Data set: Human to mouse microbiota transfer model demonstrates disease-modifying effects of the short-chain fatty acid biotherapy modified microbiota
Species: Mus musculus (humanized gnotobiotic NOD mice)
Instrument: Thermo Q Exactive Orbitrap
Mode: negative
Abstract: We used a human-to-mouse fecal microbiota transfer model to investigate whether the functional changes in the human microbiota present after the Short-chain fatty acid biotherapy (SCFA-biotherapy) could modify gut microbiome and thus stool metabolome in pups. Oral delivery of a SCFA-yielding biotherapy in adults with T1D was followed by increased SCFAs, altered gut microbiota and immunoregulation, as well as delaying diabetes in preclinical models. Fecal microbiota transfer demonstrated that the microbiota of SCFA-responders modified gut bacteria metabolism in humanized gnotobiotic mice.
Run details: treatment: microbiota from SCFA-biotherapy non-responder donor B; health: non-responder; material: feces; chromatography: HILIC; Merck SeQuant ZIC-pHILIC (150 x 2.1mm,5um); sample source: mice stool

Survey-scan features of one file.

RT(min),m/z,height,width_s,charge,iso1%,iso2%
15.23,239.0666,3.4e5,20,-,-,-
15.24,154.0121,2.4e6,15,-,-,-
15.24,374.1683,1.7e6,17,-,-,-
15.24,479.1991,1.3e6,20,1,19,-
15.24,332.1459,7.7e5,27,-,-,-
15.24,114.0195,4.6e5,28,-,-,-
15.24,287.0503,3.1e5,9,-,-,-
15.24,423.0599,3.0e5,33,-,-,-
15.26,115.0035,1.3e6,22,-,-,-
15.26,321.1169,8.8e5,15,-,-,-
15.26,211.0012,8.0e5,20,-,-,-
15.26,190.0719,5.1e5,20,-,-,-
15.26,216.0126,3.1e5,16,-,-,-
15.26,319.1515,2.9e5,11,-,-,-
15.27,159.0297,1.7e6,25,-,-,-
15.27,284.0444,6.4e5,26,-,-,-
15.27,157.0141,3.8e5,18,-,-,-
15.27,221.0303,3.2e5,16,-,-,-
15.27,187.0247,2.9e5,36,-,-,-
15.27,515.1717,2.7e5,9,-,-,-
15.29,171.0298,1.3e6,22,-,-,-
15.29,193.0175,8.2e5,21,-,-,-
15.29,388.1480,4.4e5,19,-,-,-
15.29,255.0725,4.0e5,16,-,-,-
15.29,172.0100,3.1e5,17,-,-,-
15.30,316.1151,1.0e6,30,-,-,-
15.30,334.0333,7.5e5,15,-,-,-
15.30,169.9860,5.4e5,15,-,-,-
15.30,253.0930,3.7e5,16,-,-,-
15.32,217.0828,2.6e6,36,1,9,-
15.32,305.1353,2.0e6,20,1,14,-
15.32,198.0407,7.5e5,18,-,-,-
15.32,448.1559,5.4e5,16,-,-,-
15.32,189.0404,4.9e5,28,-,-,-
15.32,282.0648,4.7e5,15,-,-,-
15.32,115.0399,3.9e5,26,-,-,-
15.32,286.0780,3.0e5,50,-,-,-
15.32,398.1925,2.7e5,19,-,-,-
15.32,219.0164,2.6e5,15,-,-,-
15.33,229.0464,8.5e5,18,-,-,-
